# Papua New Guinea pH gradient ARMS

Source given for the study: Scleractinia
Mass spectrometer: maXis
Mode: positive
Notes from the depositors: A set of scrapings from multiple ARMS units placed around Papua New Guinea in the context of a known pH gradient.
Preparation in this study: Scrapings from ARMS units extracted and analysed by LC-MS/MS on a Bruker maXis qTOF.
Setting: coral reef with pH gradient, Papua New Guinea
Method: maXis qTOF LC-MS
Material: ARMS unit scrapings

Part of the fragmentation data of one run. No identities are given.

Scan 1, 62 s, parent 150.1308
|m/z|Height (%)|
|-----|-----|
|65.0480|23|
|106.0675|11|
|107.0618|6|
|113.8822|16|
|116.9304|16|
|119.0689|17|
|120.0775|31|
|121.0839|17|
|134.0940|76|
|135.1021|100|
|135.1323|7|
|136.1072|27|
|145.8685|8|

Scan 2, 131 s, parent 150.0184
|m/z|Height (%)|
|-----|-----|
|104.0054|20|
|106.0736|18|
|120.0830|15|
|124.0162|15|
|132.0477|13|
|134.0978|36|
|134.9426|19|
|135.1030|100|
|136.1011|13|

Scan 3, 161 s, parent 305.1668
|m/z|Height (%)|
|-----|-----|
|100.9896|100|
|132.9369|46|
|144.0120|62|
|147.1191|74|
|151.0777|60|
|158.9241|58|
|166.9923|39|
|216.9125|78|
|226.8970|25|
|229.0274|46|
|237.8698|26|
|243.1165|61|
|245.8893|62|
|250.9426|39|
|252.9549|49|
|284.0970|79|
|289.0867|78|

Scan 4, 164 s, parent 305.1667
|m/z|Height (%)|
|-----|-----|
|101.9517|62|
|109.0624|68|
|147.1164|66|
|161.0256|65|
|166.9303|100|
|169.8978|36|
|179.9918|45|
|190.0560|75|
|199.9012|44|
|200.9013|66|
|221.0854|44|
|221.9148|68|
|246.1542|27|
|265.2812|36|
|274.9167|45|
|298.8760|48|
|302.9151|73|

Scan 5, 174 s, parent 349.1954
|m/z|Height (%)|
|-----|-----|
|137.9137|69|
|185.8896|84|
|207.9353|64|
|208.0558|49|
|213.8892|90|
|222.9034|74|
|226.0761|95|
|232.9351|87|
|256.9108|52|
|258.9084|100|
|263.9961|85|
|292.8445|49|
|300.9235|62|
|303.1440|46|
|327.2297|48|
|343.9706|64|

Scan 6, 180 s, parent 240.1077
|m/z|Height (%)|
|-----|-----|
|104.0522|48|
|106.0635|44|
|116.0491|45|
|130.0658|78|
|135.0122|58|
|135.0436|54|
|137.0595|46|
|166.0803|57|
|168.0559|53|
|171.9586|53|
|178.0688|47|
|181.0427|43|
|185.9030|51|
|194.0916|52|
|194.9100|43|
|225.0790|100|
|226.0759|49|
|227.0795|49|

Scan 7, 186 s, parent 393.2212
|m/z|Height (%)|
|-----|-----|
|107.9659|66|
|126.1220|74|
|173.0724|82|
|179.0508|85|
|182.1264|83|
|186.1286|69|
|207.1298|62|
|213.1129|51|
|220.9793|63|
|251.0182|71|
|252.8314|65|
|258.8670|54|
|258.9077|88|
|259.8863|100|
|297.1792|92|
|343.2168|66|
|385.1735|66|
|391.1885|55|

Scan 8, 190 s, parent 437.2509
|m/z|Height (%)|
|-----|-----|
|123.0809|48|
|189.0809|65|
|190.9629|51|
|207.0984|100|
|213.1219|96|
|244.1262|48|
|282.0946|47|
|288.7215|57|
|289.1241|49|
|295.0184|52|
|311.9571|42|
|321.1206|45|
|323.9622|55|
|349.9356|46|
|361.2732|47|
|362.4316|43|
|373.8104|40|
|378.9146|45|

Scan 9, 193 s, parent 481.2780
|m/z|Height (%)|
|-----|-----|
|126.0525|48|
|158.9639|44|
|170.0612|100|
|176.0592|54|
|210.9159|38|
|274.9529|80|
|284.8517|48|
|289.7836|96|
|331.0676|68|
|332.9242|43|
|340.8950|96|
|341.1674|57|
|360.9131|68|
|393.2137|54|
|417.8754|47|
|435.2244|49|
|451.9442|42|
|477.3993|40|

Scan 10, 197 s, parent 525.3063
|m/z|Height (%)|
|-----|-----|
|95.0091|70|
|135.0032|56|
|185.0117|71|
|205.0442|25|
|222.0872|44|
|226.9269|63|
|282.0878|78|
|305.9088|100|
|339.2808|90|
|375.8525|90|
|383.2153|70|
|396.4335|75|
|403.8662|67|
|411.1097|52|
|445.8898|79|
|478.8277|65|
|481.8766|81|
|507.2485|63|

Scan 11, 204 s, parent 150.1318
|m/z|Height (%)|
|-----|-----|
|93.0713|9|
|95.0730|8|
|96.9684|7|
|104.0056|9|
|107.0476|10|
|107.0723|9|
|117.9339|8|
|118.0722|8|
|120.0802|27|
|121.0838|8|
|122.1002|9|
|134.0949|59|
|134.9452|13|
|135.1023|100|
|136.1066|26|
|139.9592|6|
|148.1054|7|
|150.1286|10|

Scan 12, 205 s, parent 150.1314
|m/z|Height (%)|
|-----|-----|
|94.0646|9|
|104.0096|9|
|107.0709|9|
|108.8983|8|
|120.0802|24|
|121.0832|9|
|122.0957|7|
|132.0731|5|
|134.0934|57|
|134.9475|9|
|135.1022|100|
|136.1069|27|
|137.1061|7|

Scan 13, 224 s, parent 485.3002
|m/z|Height (%)|
|-----|-----|
|101.9478|20|
|107.9680|17|
|181.9277|14|
|188.9220|15|
|220.9408|12|
|240.0231|16|
|254.1345|100|
|255.1340|16|
|257.1566|15|
|306.0967|15|
|341.9767|20|
|342.0540|9|
|349.3511|16|
|368.0148|10|
|393.1353|10|
|407.9921|13|
|460.1731|17|
|483.2886|9|

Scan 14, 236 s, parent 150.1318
|m/z|Height (%)|
|-----|-----|
|91.0611|7|
|105.1193|5|
|106.0631|7|
|119.0718|5|
|120.0809|25|
|120.9752|6|
|121.0823|7|
|122.1008|6|
|124.0946|5|
|134.0688|4|
|134.0960|53|
|135.1037|100|
|136.0323|5|
|136.0695|4|
|136.1074|23|
|137.1161|6|
|150.1290|15|

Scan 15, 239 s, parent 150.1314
|m/z|Height (%)|
|-----|-----|
|93.0675|6|
|94.0685|9|
|101.9497|7|
|105.0045|5|
|106.0635|8|
|107.0716|17|
|108.9004|6|
|117.0731|7|
|119.0669|8|
|120.0804|51|
|121.0892|15|
|125.0224|10|
|129.9705|7|
|130.1429|6|
|134.0936|50|
|135.1032|100|
|136.1068|13|
|136.8755|4|

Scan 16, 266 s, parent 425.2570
|m/z|Height (%)|
|-----|-----|
|119.0887|16|
|176.0567|15|
|191.0845|16|
|198.1214|15|
|205.9056|15|
|228.0735|15|
|256.0886|17|
|259.1007|15|
|283.1422|100|
|284.1527|24|
|285.9616|15|
|295.1514|15|
|296.0993|15|
|311.1728|39|
|324.1771|19|
|341.1824|88|
|389.2134|21|
|407.2205|15|

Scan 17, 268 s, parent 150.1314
|m/z|Height (%)|
|-----|-----|
|91.0552|5|
|95.0480|6|
|96.0791|6|
|97.9905|5|
|106.0679|6|
|107.0711|5|
|108.9070|5|
|116.9550|5|
|117.0551|8|
|119.0716|6|
|120.0798|35|
|121.0844|6|
|133.0867|9|
|134.0960|53|
|135.1028|100|
|136.1073|15|

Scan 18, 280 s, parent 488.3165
|m/z|Height (%)|
|-----|-----|
|137.0926|13|
|175.1474|11|
|242.1993|12|
|320.2480|12|
|337.2660|14|
|372.1122|14|
|395.2678|13|
|412.2816|27|
|413.2692|44|
|414.2733|25|
|415.2570|14|
|417.2142|12|
|420.0605|12|
|431.2848|30|
|470.2359|13|
|470.2921|100|
|471.2835|37|
|472.3141|11|

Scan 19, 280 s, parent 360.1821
|m/z|Height (%)|
|-----|-----|
|229.0851|5|
|231.0926|5|
|232.0891|5|
|247.0878|13|
|253.0788|6|
|258.0734|6|
|259.0858|100|
|259.1258|7|
|260.0878|28|
|272.1030|6|
|278.1346|5|
|281.1101|7|
|288.0967|5|
|290.1158|5|
|298.0828|5|
|306.2820|5|
|311.1040|5|
|350.1261|6|

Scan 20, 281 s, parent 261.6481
|m/z|Height (%)|
|-----|-----|
|115.0046|70|
|147.1142|100|
|155.9775|81|
|156.0322|70|
|159.1175|90|
|185.0092|80|
|186.1017|78|
|188.1081|83|
|193.0313|99|
|195.0356|94|
|206.0974|75|
|207.0127|78|
|234.0487|77|
|238.9333|88|
|241.0730|93|
|244.2819|81|
|248.1292|80|
|254.8802|74|

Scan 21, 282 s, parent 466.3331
|m/z|Height (%)|
|-----|-----|
|147.1144|14|
|158.0793|21|
|199.1450|20|
|209.1305|39|
|211.1451|29|
|212.1280|17|
|213.1617|26|
|215.1790|14|
|217.1578|15|
|227.1416|51|
|227.1765|20|
|295.2359|13|
|319.2394|58|
|320.2447|13|
|337.2514|93|
|338.2552|41|
|412.2828|100|
|413.2854|21|

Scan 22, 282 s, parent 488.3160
|m/z|Height (%)|
|-----|-----|
|107.9690|22|
|120.0877|24|
|234.1000|24|
|241.0108|31|
|255.1054|25|
|268.0506|24|
|276.0865|22|
|281.1692|24|
|319.2436|23|
|334.9614|24|
|355.9889|21|
|367.0876|24|
|383.0164|24|
|413.2643|100|
|414.2805|31|
|429.2297|21|
|431.2708|37|
|470.2924|70|

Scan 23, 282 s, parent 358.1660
|m/z|Height (%)|
|-----|-----|
|149.1245|4|
|179.9093|4|
|233.0762|5|
|247.0873|8|
|248.0948|7|
|258.0805|4|
|258.8029|6|
|259.0844|100|
|260.0870|19|
|276.1090|21|
|292.9809|4|
|299.1276|5|
|299.1758|4|

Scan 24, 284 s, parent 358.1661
|m/z|Height (%)|
|-----|-----|
|109.0957|11|
|130.9980|13|
|135.1163|11|
|158.9239|11|
|169.9137|12|
|180.8902|10|
|187.0772|11|
|196.9604|11|
|211.0260|10|
|231.1070|17|
|233.0586|12|
|247.0791|29|
|258.0828|12|
|259.0847|100|
|260.0884|20|
|262.1045|10|
|273.1115|14|
|276.1075|30|

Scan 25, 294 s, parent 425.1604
|m/z|Height (%)|
|-----|-----|
|121.0560|5|
|170.0605|18|
|170.0879|5|
|171.0579|4|
|224.0663|100|
|225.0706|38|
|237.1218|4|
|242.0781|14|
|243.0837|6|
|258.0101|5|
|259.1174|5|
|260.0505|5|
|260.9563|5|
|265.1022|5|
|272.9183|4|
|297.9626|5|
|389.1647|5|
|395.0327|5|

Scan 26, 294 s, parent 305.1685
|m/z|Height (%)|
|-----|-----|
|115.0546|21|
|133.0313|7|
|141.0637|8|
|142.0636|15|
|143.0562|7|
|167.9610|7|
|170.0591|100|
|171.0627|7|
|178.0805|7|
|208.0076|7|
|208.1282|10|
|222.0283|9|
|222.0906|8|
|239.1180|7|
|244.0364|9|
|247.1835|9|
|276.0607|9|
|288.2690|7|

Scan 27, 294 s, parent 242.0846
|m/z|Height (%)|
|-----|-----|
|97.0668|14|
|115.0566|39|
|116.0568|13|
|132.9624|12|
|133.0427|15|
|142.0713|21|
|156.8887|13|
|167.0415|13|
|170.0583|100|
|171.0600|17|
|181.9872|12|
|182.8931|13|
|198.9098|14|
|207.9559|12|
|208.0045|40|
|209.0110|14|
|226.0192|30|
|240.0175|12|

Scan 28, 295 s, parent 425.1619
|m/z|Height (%)|
|-----|-----|
|170.0572|21|
|224.0650|100|
|225.0677|15|
|225.1915|5|
|240.0280|5|
|242.0739|11|

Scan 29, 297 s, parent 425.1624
|m/z|Height (%)|
|-----|-----|
|128.9967|10|
|153.0851|11|
|155.1456|9|
|160.0726|10|
|162.9178|12|
|185.0115|11|
|195.0618|10|
|223.1679|10|
|224.0633|100|
|225.0669|18|
|236.1323|12|
|242.0755|12|
|264.0705|12|
|299.0827|13|
|318.1172|11|
|327.1217|11|
|336.8251|13|
|381.0091|10|

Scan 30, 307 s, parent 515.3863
|m/z|Height (%)|
|-----|-----|
|107.9641|36|
|158.9646|38|
|173.0833|34|
|175.9781|33|
|213.9423|35|
|225.0904|43|
|241.0826|31|
|245.0137|36|
|297.1079|44|
|332.2252|37|
|333.8777|34|
|342.9832|37|
|350.8640|39|
|377.1663|31|
|388.0428|36|
|401.2055|39|
|513.2715|34|
|513.3581|100|
